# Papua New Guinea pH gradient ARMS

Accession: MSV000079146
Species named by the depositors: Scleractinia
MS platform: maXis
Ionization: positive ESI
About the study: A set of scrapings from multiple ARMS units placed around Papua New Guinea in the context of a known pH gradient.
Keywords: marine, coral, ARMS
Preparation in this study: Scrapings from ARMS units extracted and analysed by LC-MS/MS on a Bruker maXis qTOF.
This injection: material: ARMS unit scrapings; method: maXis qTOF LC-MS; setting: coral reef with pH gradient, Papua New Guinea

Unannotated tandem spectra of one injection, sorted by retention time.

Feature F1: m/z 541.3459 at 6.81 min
+++ [> 30 %]	541.3381 270.3133
++ [10–30 %]	480.3503 479.3490 271.3181 271.1665 211.1442
+ [≤ 10 %]	329.2449 275.1433 269.1494 225.1214 215.1736 173.0965 171.0769 143.0852 141.0673 131.0830 109.1015

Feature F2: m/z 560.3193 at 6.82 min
+++ [> 30 %]	327.1255 310.1237 309.1128 291.1310 289.1492
++ [10–30 %]	475.0956 345.1382 328.1278 290.1316 271.1645 253.1624 225.1595 211.1483 185.1307 175.1302 167.0865 155.0812 129.0662

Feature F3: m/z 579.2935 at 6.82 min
+++ [> 30 %]	327.1251 309.1153
++ [10–30 %]	310.1181
+ [≤ 10 %]	328.1279 315.1295 313.1156 311.1273 307.0882 293.1359 237.0985 178.9992

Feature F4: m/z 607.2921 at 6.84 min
+++ [> 30 %]	605.4198 316.1409 315.1331
++ [10–30 %]	541.3442 538.3235 342.2631 341.1631 332.9349 313.1524 313.1123 307.2217 294.8500 288.9100 271.1693 257.0476 195.8723 169.0996 156.0838

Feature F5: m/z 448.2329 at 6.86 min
+++ [> 30 %]	420.2287 412.2494 402.1551 384.2508 356.2284 352.2184 334.2471 315.1317 288.1933 246.2258 244.1628 209.1132 203.1784 198.9089 184.0190 167.9989 155.0809 107.0845

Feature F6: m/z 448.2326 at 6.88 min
+++ [> 30 %]	420.2296 412.2498 396.2062 392.1919 384.9613 366.2138 359.2244 335.1611 330.2419 315.1313 313.1148 242.0648 228.9935 202.0762 192.1451 173.0744 172.0757 165.9953

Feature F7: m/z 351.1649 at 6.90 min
+++ [> 30 %]	349.1850 199.0352
++ [10–30 %]	259.2031 249.0826 237.0629 237.0139 223.0668 212.1521 195.1158 182.1129 179.1412 171.0712 168.0895 167.0876 143.0862 142.0435 137.1295 131.0824

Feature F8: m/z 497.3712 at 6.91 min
+++ [> 30 %]	495.3434 345.2429
++ [10–30 %]	415.2761 385.0702 369.1149 367.0414 358.2490 357.2462 329.2410 327.2328 311.2318 276.1645 257.1533 229.1477 207.0961 191.0995 175.1047 124.0785

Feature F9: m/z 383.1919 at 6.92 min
+++ [> 30 %]	341.1716 245.1143 231.0616 193.0829 133.0626
++ [10–30 %]	342.1873 324.3277 269.8711 258.1207 232.1091 195.0598 194.0872 190.0228 187.0741 183.1075 172.0993 159.1118 143.0829

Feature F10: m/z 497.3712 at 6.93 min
+++ [> 30 %]	495.3429 355.2246 345.2402 329.2463 327.2330
++ [10–30 %]	439.1085 385.0591 380.2588 369.1753 367.0521 365.9055 357.2362 310.9093 295.1724 279.1165 249.1448 192.1066 123.0430

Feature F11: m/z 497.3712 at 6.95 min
+++ [> 30 %]	495.3493 345.2377 328.2257 327.2267
++ [10–30 %]	477.3281 425.2865 355.2242 330.2485 329.2458 311.1929 295.1671 260.1031 243.0531 230.0513 229.9759 191.1032 183.0183 161.0958

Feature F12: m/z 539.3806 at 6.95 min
+++ [> 30 %]	480.3499 479.3505 371.2513 329.2421 191.1025
++ [10–30 %]	477.3324 420.2369 414.1232 394.2667 372.2527 329.9195 311.2335 233.1047 229.1467 221.0846 156.0883 155.0929 113.0593

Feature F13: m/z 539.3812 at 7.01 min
+++ [> 30 %]	481.3729 479.3412 457.3250 449.1797 389.2655 366.8757 346.1465 333.2426 329.2364 327.1274 297.2359 283.0162 261.1891 252.1285 251.1588 251.1237 200.9520 174.0941

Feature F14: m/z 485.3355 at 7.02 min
+++ [> 30 %]	203.0288
++ [10–30 %]	483.3807 468.2666 467.3104 441.3264 291.0885 284.2162 269.1900 268.0200 227.1723 199.1557 173.1370 151.0353 149.1311 147.1157 121.0968 119.0860 117.0662

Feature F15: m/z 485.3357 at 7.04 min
+++ [> 30 %]	467.3074 465.2864 442.3507 407.2786 349.0814 287.9694 284.2328 269.1895 243.1988 237.0096 215.1750 203.0310 197.1383 179.9697 150.1340 149.1347 145.1026 136.1169

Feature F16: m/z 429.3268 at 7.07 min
+++ [> 30 %]	347.2465 333.2022 317.1824 311.2837 307.0600 288.8885 283.1565 275.0506 255.2118 255.0942 254.1923 232.0354 229.0318 222.8842 176.9705 163.9039 119.9081 95.0841

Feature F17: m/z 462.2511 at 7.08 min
+++ [> 30 %]	459.2910 439.3382 419.1680 415.2249 398.1767 393.2275 385.1513 379.1637 378.2265 363.2744 343.2011 341.1763 307.2623 252.8898 223.9491 223.1219 217.1895 108.0520

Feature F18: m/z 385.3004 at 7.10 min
+++ [> 30 %]	324.3404 323.1012 320.1744 318.1549 317.1426 316.1240 315.1340 228.9931 214.9169 203.1835 185.1244 182.0933 177.0555 175.9160 165.0707 153.0377 131.0863 118.9253

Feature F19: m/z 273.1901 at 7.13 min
+++ [> 30 %]	171.1144 157.0996 143.0827 133.0994 131.0856 130.0736 129.0692 128.0618 117.0695 115.0565
++ [10–30 %]	201.1606 180.0983 169.0988 159.1152 145.0960 121.0654 105.0709 91.0545

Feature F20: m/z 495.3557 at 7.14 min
+++ [> 30 %]	492.3463 411.2903 391.2895 372.3098 359.7941 357.1753 355.2258 343.2250 338.2429 329.2458 328.2302 327.2300 311.1233 296.1635 288.9199 220.9312 219.0979 139.0703

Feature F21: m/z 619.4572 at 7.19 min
+++ [> 30 %]	504.1405 494.0920 483.1337 473.3109 471.5373 437.2960 405.4099 399.0157 347.1066 343.1967 327.1675 319.0789 316.9601 277.0652 234.0870 211.1265 163.1104 149.0244

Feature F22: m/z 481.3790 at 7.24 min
+++ [> 30 %]	479.3744 464.3604 377.0672 337.1856 329.2352 319.2530 313.2549 304.9141 293.1773 286.3073 262.9130 245.1865 193.9133 192.1022 191.1092 177.1272 133.0834 109.0975

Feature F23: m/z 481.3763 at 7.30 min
+++ [> 30 %]	397.3079 341.2482 329.2441 313.2484
++ [10–30 %]	463.3463 398.3137 314.2544 191.1049 175.1095
+ [≤ 10 %]	479.2362 330.2434 244.1780 194.9263 137.0941 132.0934 119.0471 109.1038 107.0447

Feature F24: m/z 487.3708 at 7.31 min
+++ [> 30 %]	485.3280 469.2929 449.6616 413.1364 392.2546 368.1983 367.1922 359.1451 343.2318 315.1098 310.1166 300.9123 289.1026 283.1306 229.1199 220.9341 173.0823 168.0839

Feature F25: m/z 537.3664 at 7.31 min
+++ [> 30 %]	478.3350 477.3357 401.2682
++ [10–30 %]	534.3984 496.3554 478.4732 379.2812 361.2793 330.9077 327.2343 320.2604 297.2159 262.9187 249.1133 231.1337 190.1297 119.0145 109.0996

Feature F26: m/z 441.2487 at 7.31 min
+++ [> 30 %]	437.0025 395.2006 373.1897 370.2160 355.0421 321.1907 319.2390 315.1275 310.1832 271.2360 245.1462 201.0702 173.0746 172.0942 145.1026 139.1454 137.1335 131.0820

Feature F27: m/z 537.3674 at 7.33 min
+++ [> 30 %]	479.3524 478.3443 477.3303 401.2664 394.3180 329.2474 327.2283 255.9249 217.1576 210.1182 194.9385 193.0843 189.1605 175.1407 122.1062 119.0859 104.1229 95.0861

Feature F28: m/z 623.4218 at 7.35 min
+++ [> 30 %]	621.3842 606.8107 606.4055 605.4005 605.2582 402.2345 352.1528 312.1610 295.1677 285.0695 282.9096 257.1143 242.0585 211.0919 208.0724 200.9517 197.0940 175.9559

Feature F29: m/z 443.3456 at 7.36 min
+++ [> 30 %]	374.7637 371.1480 367.1740 349.1490 346.2359 344.2169 330.8714 323.1495 315.1945 312.1983 284.1797 229.1952 189.0117 168.1019 164.1160 119.0840 110.0621 107.0843

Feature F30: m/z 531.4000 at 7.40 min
+++ [> 30 %]	496.8553 462.3589 452.3485 435.2682 419.9266 411.1663 393.2317 380.2305 325.1396 280.2506 260.8995 198.9952 180.0097 177.1295 174.0309 173.0792 154.9664 135.0023
